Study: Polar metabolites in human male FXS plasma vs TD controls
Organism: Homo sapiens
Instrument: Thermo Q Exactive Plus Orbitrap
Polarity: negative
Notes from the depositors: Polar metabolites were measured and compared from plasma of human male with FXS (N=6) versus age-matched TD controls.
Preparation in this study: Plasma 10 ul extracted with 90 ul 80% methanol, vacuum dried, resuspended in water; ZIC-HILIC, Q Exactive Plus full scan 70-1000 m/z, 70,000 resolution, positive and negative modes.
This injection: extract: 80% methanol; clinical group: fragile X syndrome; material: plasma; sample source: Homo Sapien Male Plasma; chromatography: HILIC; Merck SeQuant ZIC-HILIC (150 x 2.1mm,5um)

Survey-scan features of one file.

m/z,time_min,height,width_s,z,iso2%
82.028,6.26,2.0e6,6,-,-
171.067,6.26,1.9e6,7,1,-
134.035,6.26,1.9e6,6,-,-
148.051,6.26,1.9e6,6,1,-
130.040,6.26,1.8e6,6,-,-
92.024,6.26,1.8e6,6,-,-
120.056,6.26,1.8e6,7,-,-
122.035,6.26,1.8e6,6,-,-
105.045,6.26,1.7e6,7,-,-
136.051,6.26,1.6e6,7,-,-
133.051,6.26,1.5e6,6,-,-
159.067,6.26,1.5e6,6,-,-
186.078,6.26,1.3e6,6,-,-
150.066,6.26,1.3e6,6,-,-
90.008,6.26,1.2e6,17,-,-
147.067,6.26,1.2e6,6,-,-
121.040,6.26,1.1e6,14,-,-
124.050,6.26,1.1e6,6,-,-
107.043,6.26,1.1e6,6,-,-
107.024,6.26,1.1e6,6,-,-
175.062,6.26,1.1e6,6,-,-
123.055,6.26,1.1e6,14,-,-
81.044,6.26,1.0e6,9,-,-
82.040,6.26,9.7e5,7,-,-
125.023,6.26,9.2e5,46,-,-
166.053,6.28,1.3e6,49,1,-
94.979,6.33,2.2e7,11,-,-
151.025,6.33,1.7e6,16,1,-
76.969,6.35,6.2e6,17,-,-
128.034,6.35,1.1e6,16,-,-
125.023,6.35,9.9e5,34,-,-
319.067,6.42,9.2e5,14,1,-
116.070,6.45,1.5e7,14,1,-
134.046,6.45,5.8e6,10,-,-
132.056,6.45,2.4e6,4,-,-
91.029,6.45,1.2e6,9,-,-
131.035,6.45,1.1e6,11,1,-
133.013,6.45,9.6e5,60,-,-
94.979,6.50,2.2e7,11,-,-
95.979,6.54,1.3e6,7,-,-
131.035,6.59,1.2e6,10,-,-
94.979,6.66,2.4e7,11,-,-
95.979,6.66,1.4e6,11,-,-
133.013,6.66,1.2e6,10,-,-
128.034,6.66,1.1e6,11,-,-
179.055,6.69,2.1e6,19,1,-
105.018,6.69,1.3e6,7,-,-
114.055,6.71,1.6e7,14,1,-
192.087,6.73,1.7e6,30,-,-
149.044,6.76,1.6e6,16,-,-
354.032,6.76,1.5e6,14,-,-
180.066,6.78,7.4e6,14,1,-
96.976,6.78,9.3e5,23,-,-
94.979,6.81,2.5e7,16,-,-
132.056,6.83,2.5e6,16,-,-
131.035,6.83,1.2e6,9,-,-
91.029,6.85,1.2e6,27,-,-
76.969,6.88,7.1e6,10,-,-
128.034,6.88,1.1e6,9,-,-
172.957,6.90,1.6e7,51,-,-
154.946,6.90,6.9e6,81,-,-
232.924,6.91,3.4e6,78,-,-
173.957,6.92,1.6e6,81,-,-
174.954,6.92,1.1e6,79,-,-
292.892,6.95,1.4e6,47,-,-
128.034,7.00,1.1e6,9,-,-
131.035,7.04,1.1e6,6,-,-
135.029,7.09,1.7e7,11,1,-
89.023,7.11,2.7e6,4,-,-
335.050,7.16,1.9e7,13,1,1
132.056,7.16,1.9e6,9,-,-
78.918,7.16,1.2e6,4,-,-
78.918,7.21,3.9e6,4,-,-
131.035,7.21,1.5e6,10,1,-
125.023,7.21,9.8e5,11,1,-
357.032,7.21,9.5e5,12,1,2
106.040,7.23,9.2e6,11,1,-
80.915,7.23,5.4e6,7,-,-
132.056,7.23,2.5e6,7,-,-
145.051,7.23,2.4e6,10,-,-
109.040,7.23,2.3e6,11,1,-
83.024,7.23,2.0e6,11,-,-
118.040,7.23,1.2e6,11,1,-
91.029,7.23,1.2e6,11,-,-
157.051,7.23,1.2e6,10,1,-
122.035,7.23,1.1e6,10,-,-
148.051,7.23,1.1e6,10,-,-
94.979,7.30,2.0e7,7,-,-
78.918,7.30,6.3e6,11,-,-
170.832,7.30,3.0e6,6,-,-
149.045,7.30,2.5e6,6,-,-
254.882,7.30,1.8e6,13,-,-
252.884,7.30,1.6e6,13,-,-
216.780,7.30,1.0e6,10,-,-
214.783,7.33,1.3e6,9,-,-
195.810,7.35,1.3e6,24,-,-
80.915,7.38,7.3e6,11,-,-
170.832,7.38,5.4e6,7,-,-
135.029,7.38,5.2e6,7,-,-
149.045,7.38,3.8e6,6,1,-
133.013,7.38,1.8e6,10,-,-
246.947,7.38,1.2e6,10,-,-
191.055,7.38,1.1e6,10,-,-
248.945,7.38,1.1e6,11,1,-
167.020,7.40,8.5e7,26,1,-
94.979,7.40,2.1e7,10,-,-
168.018,7.40,1.3e6,26,-,-
160.841,7.42,1.0e6,24,1,-
208.934,7.45,1.2e7,16,-,-
210.931,7.45,4.9e6,16,-,-
94.924,7.47,1.4e6,7,-,-
209.934,7.47,1.2e6,16,1,-
179.055,7.49,3.8e6,16,1,-
258.921,7.49,1.6e6,9,-,-
330.919,7.49,1.5e6,10,1,47
288.909,7.50,1.9e6,10,-,-
406.903,7.50,1.2e6,9,1,14
232.924,7.52,5.6e6,10,-,-
130.888,7.52,5.3e6,10,1,38
286.912,7.52,4.4e6,10,-,-
128.891,7.52,4.2e6,11,1,-
92.927,7.52,2.0e6,13,-,-
312.909,7.52,1.6e6,11,1,-
276.932,7.52,1.1e6,9,-,-
165.040,7.52,9.9e5,13,-,-
217.048,7.54,1.4e7,13,1,34
181.071,7.54,3.1e6,13,1,-
285.046,7.54,2.3e6,9,1,4
96.968,7.54,2.3e6,13,-,-
128.034,7.57,3.1e6,19,-,-
117.018,7.57,2.2e6,16,1,-
162.838,7.59,1.0e6,24,-,-
76.969,7.61,5.0e6,14,-,-
203.067,7.61,1.6e6,9,-,-
197.807,7.64,1.5e6,24,-,-
174.828,7.69,1.7e6,14,-,-
125.023,7.69,1.1e6,27,-,-
170.832,7.71,7.7e6,14,1,59
168.835,7.71,5.0e6,14,-,-
132.056,7.71,2.2e6,6,-,-
293.011,7.71,1.4e6,10,1,34
91.029,7.71,1.1e6,13,-,-
215.032,7.73,4.1e7,21,1,33
71.012,7.73,1.6e6,7,-,-
76.969,7.76,6.4e6,4,-,-
94.979,7.83,3.1e7,17,-,-
118.050,7.83,1.1e7,11,1,-
76.969,7.83,8.5e6,7,-,-
71.012,7.83,2.2e6,6,-,-
75.007,7.83,9.4e5,16,-,-
298.115,7.83,2.3e6,11,1,-
154.061,7.88,4.1e7,14,1,1
160.081,7.88,1.8e6,14,-,-
106.040,7.90,1.2e7,28,-,-
165.040,7.90,3.5e6,13,1,-
109.040,7.90,3.2e6,24,-,-
145.051,7.90,3.1e6,27,-,-
83.024,7.90,2.1e6,24,-,-
128.034,7.90,1.7e6,7,-,-
91.029,7.90,1.4e6,10,-,-
122.035,7.90,1.3e6,28,-,-
134.035,7.90,1.3e6,28,-,-
92.024,7.90,1.3e6,27,-,-
136.051,7.90,1.2e6,23,-,-
120.056,7.90,9.7e5,13,-,-
108.019,7.90,9.3e5,17,-,-
88.039,7.92,8.6e6,6,-,-
125.023,7.92,1.7e6,7,-,-
172.957,7.97,2.8e6,36,-,-
130.050,7.97,1.1e6,13,-,-
237.124,7.97,9.4e5,34,-,-
76.969,7.99,7.8e6,7,-,-
134.046,7.99,6.7e6,111,-,-
192.087,7.99,2.2e6,27,-,-
125.023,7.99,1.5e6,11,-,-
154.946,7.99,1.2e6,36,-,-
130.061,7.99,1.1e6,10,-,-
94.979,8.02,3.1e7,10,-,-
179.055,8.02,4.2e6,23,1,-
107.035,8.02,4.1e6,9,-,-
143.034,8.02,1.7e6,21,-,-
87.007,8.02,1.3e6,33,-,-
96.976,8.02,1.1e6,9,-,-
119.034,8.02,1.0e6,18,-,-
367.106,8.04,1.6e7,14,1,3
124.006,8.04,1.2e7,4,-,-
113.023,8.04,6.8e6,27,1,-
89.023,8.04,6.2e6,46,1,-
71.012,8.04,4.2e6,16,1,-
366.109,8.04,4.1e6,13,-,-
101.023,8.04,4.1e6,26,-,-
85.028,8.04,2.2e6,20,-,-
547.170,8.04,1.0e6,13,1,6
361.008,8.05,1.4e6,17,1,-
307.115,8.06,1.5e6,11,1,3
161.045,8.09,7.5e6,31,1,-
131.034,8.09,1.7e6,40,1,-
95.979,8.11,1.8e6,50,-,-
96.976,8.11,1.2e6,6,-,-
145.061,8.14,7.9e7,9,-,-
